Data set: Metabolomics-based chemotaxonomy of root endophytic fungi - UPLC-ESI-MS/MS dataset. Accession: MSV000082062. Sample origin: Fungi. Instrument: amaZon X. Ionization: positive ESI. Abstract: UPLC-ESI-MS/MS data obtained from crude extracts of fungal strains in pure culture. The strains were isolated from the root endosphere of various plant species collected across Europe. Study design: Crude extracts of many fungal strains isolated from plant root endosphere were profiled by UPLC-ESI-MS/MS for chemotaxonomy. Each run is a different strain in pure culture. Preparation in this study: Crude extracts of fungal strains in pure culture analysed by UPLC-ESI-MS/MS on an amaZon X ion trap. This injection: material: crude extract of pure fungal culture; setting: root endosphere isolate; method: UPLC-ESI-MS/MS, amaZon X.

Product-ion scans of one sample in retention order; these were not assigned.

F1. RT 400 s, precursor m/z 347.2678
mz int
145.153 0.035
147.111 0.060
177.178 0.050
185.152 0.044
187.167 0.120
189.145 0.096
203.116 0.059
221.093 0.066
237.135 0.034
249.088 0.041
255.109 0.059
265.115 0.049
269.146 0.046
273.110 0.069
275.156 0.044
291.102 0.042
293.165 0.139
311.188 0.349
312.190 0.055
327.201 0.145
329.194 1.000
330.186 0.194

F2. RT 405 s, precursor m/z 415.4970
mz int
171.167 0.035
199.111 0.111
217.087 0.071
238.154 0.134
302.093 1.000
303.069 0.193
312.138 0.805
313.141 0.138
330.154 0.109
358.143 0.063

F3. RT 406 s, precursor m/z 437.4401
mz int
211.036 0.064
380.128 0.066
393.271 0.032
401.167 1.000
402.152 0.257
403.195 0.035
409.153 0.095
419.189 0.125
420.186 0.036

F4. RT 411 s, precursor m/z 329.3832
mz int
119.147 0.076
133.108 0.064
145.139 0.065
147.183 0.093
161.115 0.058
187.124 0.133
189.159 0.126
190.123 0.055
197.142 0.054
201.118 0.058
223.059 0.068
247.061 0.064
251.143 0.116
255.122 0.107
265.147 0.090
269.111 0.078
275.124 0.061
283.161 0.070
293.151 0.484
294.110 0.118
311.137 1.000
312.173 0.180

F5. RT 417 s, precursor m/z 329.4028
mz int
119.076 0.078
121.070 0.053
133.157 0.082
141.082 0.080
145.087 0.084
147.151 0.134
187.199 0.185
188.179 0.059
189.062 0.065
219.064 0.063
221.061 0.057
237.086 0.073
251.079 0.098
255.057 0.131
265.161 0.055
273.077 0.164
275.271 0.065
287.124 0.055
293.165 0.531
294.174 0.162
311.167 1.000
312.153 0.216

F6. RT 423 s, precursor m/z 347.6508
mz int
203.077 0.035
221.110 0.141
251.120 0.053
293.142 0.039
311.173 0.109
312.171 0.039
313.123 0.033
329.181 1.000
330.162 0.229
331.178 0.077

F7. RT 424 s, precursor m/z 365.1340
mz int
123.054 0.042
201.065 0.106
203.108 0.086
217.148 0.061
221.091 0.067
223.129 0.087
235.159 0.085
281.195 0.042
291.124 0.046
309.187 0.191
310.135 0.065
311.172 0.104
312.190 0.049
317.145 0.059
327.144 0.413
328.165 0.076
329.179 0.555
330.201 0.151
345.159 1.000
346.172 0.215
347.195 0.521
348.165 0.093

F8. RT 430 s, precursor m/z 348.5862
mz int
123.084 0.034
185.058 0.069
197.074 0.048
203.039 0.090
213.192 0.038
215.096 0.069
221.060 0.359
233.229 0.034
239.082 0.040
251.099 0.131
293.090 0.055
295.188 0.048
311.173 0.127
313.186 0.088
328.745 0.034
329.169 1.000
330.149 0.228
331.185 0.260

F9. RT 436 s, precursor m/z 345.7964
mz int
123.100 0.086
145.109 0.100
147.119 0.065
185.150 0.063
187.119 0.080
203.114 0.083
205.149 0.100
253.109 0.059
263.179 0.067
269.126 0.078
281.174 0.117
287.138 0.784
288.143 0.148
291.143 0.145
299.110 0.110
309.172 0.510
310.138 0.101
311.197 0.078
326.163 0.057
327.161 1.000
328.129 0.214
329.163 0.241

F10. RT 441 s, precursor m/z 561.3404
mz int
203.021 0.124
312.993 0.076
338.953 0.048
340.995 0.454
341.977 0.077
367.037 0.070
489.098 0.041
497.041 0.475
498.051 0.164
499.076 0.106
499.986 0.088
501.037 0.334
502.027 0.095
515.020 0.992
516.060 0.270
517.061 0.203
525.012 1.000
526.004 0.398
527.004 0.088
543.006 0.904
543.973 0.228
545.018 0.075

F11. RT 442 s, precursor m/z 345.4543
mz int
145.134 0.118
187.097 0.058
203.076 0.067
205.136 0.060
221.000 0.063
251.052 0.073
267.103 0.060
269.120 0.057
281.148 0.088
284.220 0.056
287.129 0.452
288.128 0.107
291.025 0.064
294.206 0.071
299.135 0.132
309.101 0.335
310.135 0.097
312.250 0.070
317.140 0.059
326.234 0.056
327.160 1.000
328.126 0.201

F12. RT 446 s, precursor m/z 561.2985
mz int
203.059 0.093
275.015 0.049
312.990 0.101
339.019 0.041
340.983 0.399
342.004 0.076
481.064 0.079
497.061 0.419
498.042 0.194
499.043 0.226
500.050 0.085
501.030 0.244
501.990 0.066
515.044 0.950
516.047 0.329
517.052 0.246
518.013 0.044
525.001 0.894
526.004 0.268
543.004 1.000
543.980 0.274
545.015 0.163

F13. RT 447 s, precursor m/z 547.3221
mz int
217.035 0.090
229.038 0.035
245.019 0.038
257.014 0.064
273.011 0.296
274.002 0.058
275.034 1.000
275.996 0.144
458.997 0.045
461.036 0.131
468.976 0.042
485.044 0.033
497.994 0.076
501.064 0.046
528.977 0.056

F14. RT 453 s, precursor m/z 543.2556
mz int
175.079 0.175
203.027 0.297
203.989 0.033
245.014 1.000
246.045 0.122
297.000 0.225
298.007 0.058
299.026 0.863
300.012 0.165
324.964 0.054
469.017 0.053
470.068 0.031
483.066 0.046
497.022 0.089
507.073 0.034
515.017 0.350
516.030 0.114
525.001 0.375
526.013 0.144
527.003 0.034

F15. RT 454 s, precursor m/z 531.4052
mz int
217.001 0.151
259.046 1.000
260.001 0.098
261.032 0.038
272.989 0.401
274.011 0.061
443.069 0.041
445.038 0.145
446.010 0.045
456.985 0.032
466.968 0.059
468.017 0.030
468.974 0.056
484.987 0.079
487.019 0.146
512.991 0.136
513.975 0.052

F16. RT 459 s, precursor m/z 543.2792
mz int
175.061 0.140
202.995 0.242
204.024 0.032
245.020 1.000
246.036 0.106
297.009 0.211
297.984 0.039
298.993 0.815
300.001 0.122
324.998 0.047
338.016 0.031
469.062 0.067
482.952 0.060
497.041 0.065
506.973 0.038
515.037 0.274
516.054 0.118
523.975 0.096
524.988 0.417
525.962 0.120
527.055 0.053

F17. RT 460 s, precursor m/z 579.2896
mz int
191.045 0.122
219.028 0.472
259.017 0.382
292.975 0.092
311.028 0.112
327.028 0.104
354.983 0.229
361.043 0.085
453.022 0.112
471.078 0.163
481.014 0.271
483.993 0.089
491.114 0.091
497.032 1.000
498.035 0.392
499.020 0.425
500.006 0.101
514.977 0.164
525.004 0.128
533.060 0.083
543.008 0.194
561.022 0.239

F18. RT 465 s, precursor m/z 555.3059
mz int
437.025 0.134
438.028 0.042
441.091 0.066
451.057 0.142
452.049 0.057
468.058 0.033
469.073 0.189
470.081 0.047
483.066 0.154
484.057 0.051
511.053 0.132
512.055 0.059
513.045 0.083
527.043 1.000
528.004 0.366
529.013 0.080
539.961 0.037

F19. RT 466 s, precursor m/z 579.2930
mz int
219.029 0.267
221.042 0.191
258.983 0.330
314.994 0.305
324.954 0.343
327.054 0.192
355.034 0.198
367.077 0.184
471.040 0.228
497.045 0.824
497.966 0.426
499.017 0.479
500.080 0.321
500.990 0.206
515.039 0.537
525.009 0.520
533.016 0.303
543.022 1.000
543.981 0.357
560.032 0.171
561.013 0.773
561.966 0.351

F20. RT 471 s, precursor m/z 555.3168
mz int
437.016 0.149
438.052 0.035
441.009 0.066
451.043 0.133
469.049 0.114
470.062 0.051
483.061 0.119
511.011 0.111
512.045 0.069
512.994 0.051
527.015 1.000
528.028 0.256
528.998 0.041

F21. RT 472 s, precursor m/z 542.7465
mz int
203.003 0.037
245.006 0.151
298.981 0.084
497.054 0.119
498.028 0.031
515.024 0.054
523.011 1.000
523.995 0.344
525.019 0.136
525.978 0.042
540.986 0.090

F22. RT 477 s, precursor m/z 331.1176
mz int
187.101 0.038
189.189 0.096
191.157 0.124
221.166 0.036
239.094 0.039
253.148 0.037
271.137 0.047
277.169 0.033
295.170 0.394
296.134 0.083
313.181 1.000
314.177 0.226

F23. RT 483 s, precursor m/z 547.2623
mz int
221.019 0.124
273.019 0.272
275.030 0.402
301.068 0.113
325.010 0.360
439.038 0.139
455.026 0.227
457.047 0.217
461.056 0.687
462.084 0.248
473.043 0.198
479.073 0.186
482.999 1.000
484.027 0.387
484.989 0.198
486.039 0.147
501.015 0.949
502.011 0.294
510.997 0.552
511.986 0.139
528.954 0.894
529.990 0.306

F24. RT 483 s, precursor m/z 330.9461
mz int
119.103 0.049
145.140 0.082
147.129 0.119
187.168 0.142
189.153 0.126
201.150 0.080
211.132 0.044
221.100 0.069
247.156 0.124
251.132 0.095
255.098 0.102
269.119 0.051
273.141 0.156
275.157 0.050
283.207 0.080
287.098 0.052
293.171 0.384
294.152 0.073
295.152 0.047
311.152 1.000
312.151 0.169
313.168 0.116

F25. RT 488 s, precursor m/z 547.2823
mz int
215.030 0.125
243.018 1.000
257.028 0.125
271.011 0.306
273.066 0.951
274.059 0.144
275.018 0.270
311.036 0.163
324.987 0.144
461.022 0.139
466.968 0.134
473.080 0.181
482.988 0.405
484.012 0.155
501.002 0.572
502.075 0.146
503.137 0.121
511.009 0.716
511.951 0.196
528.998 0.809
529.990 0.329
530.954 0.157

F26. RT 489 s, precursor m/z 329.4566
mz int
133.122 0.067
141.036 0.062
145.103 0.093
147.080 0.109
187.131 0.270
189.140 0.096
201.160 0.056
221.110 0.059
237.078 0.074
247.058 0.075
251.155 0.118
255.047 0.112
256.063 0.050
269.114 0.062
273.110 0.159
275.162 0.094
283.171 0.082
287.101 0.069
293.128 0.466
294.122 0.065
311.170 1.000
312.141 0.140

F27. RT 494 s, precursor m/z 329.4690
mz int
119.079 0.063
145.133 0.151
147.157 0.108
187.144 0.311
188.136 0.057
189.118 0.155
203.094 0.063
211.097 0.073
221.109 0.079
247.099 0.075
251.103 0.079
255.127 0.098
265.150 0.083
269.112 0.057
273.069 0.169
275.138 0.145
283.168 0.060
287.129 0.068
293.152 0.442
294.172 0.109
311.147 1.000
312.147 0.165

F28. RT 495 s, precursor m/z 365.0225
mz int
177.011 0.038
179.071 0.159
187.155 0.111
189.240 0.063
197.053 1.000
197.995 0.091
203.139 0.051
211.103 0.040
215.065 0.577
216.055 0.071
223.081 0.279
224.074 0.068
241.056 0.241
273.112 0.048
293.173 0.155
311.143 0.208
327.107 0.040
329.178 0.757
330.258 0.055
345.153 0.085
347.164 0.685
348.156 0.080

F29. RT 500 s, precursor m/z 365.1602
mz int
179.081 0.064
187.131 0.098
197.071 0.746
201.105 0.067
203.122 0.055
215.063 0.360
221.092 0.084
223.096 0.327
235.070 0.078
241.064 0.185
293.150 0.062
309.173 0.206
311.141 0.130
317.020 0.078
327.143 0.326
328.172 0.092
329.186 0.624
330.224 0.078
345.121 1.000
346.105 0.160
347.144 0.569
348.210 0.053

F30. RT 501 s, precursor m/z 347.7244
mz int
123.038 0.042
147.084 0.039
159.107 0.044
185.120 0.097
187.125 0.082
189.117 0.070
203.066 0.116
205.102 0.049
221.083 0.323
223.041 0.115
233.110 0.053
235.145 0.045
251.145 0.115
265.126 0.039
275.158 0.044
293.140 0.079
295.220 0.078
311.162 0.173
313.173 0.215
329.163 1.000
330.179 0.202
331.169 0.234
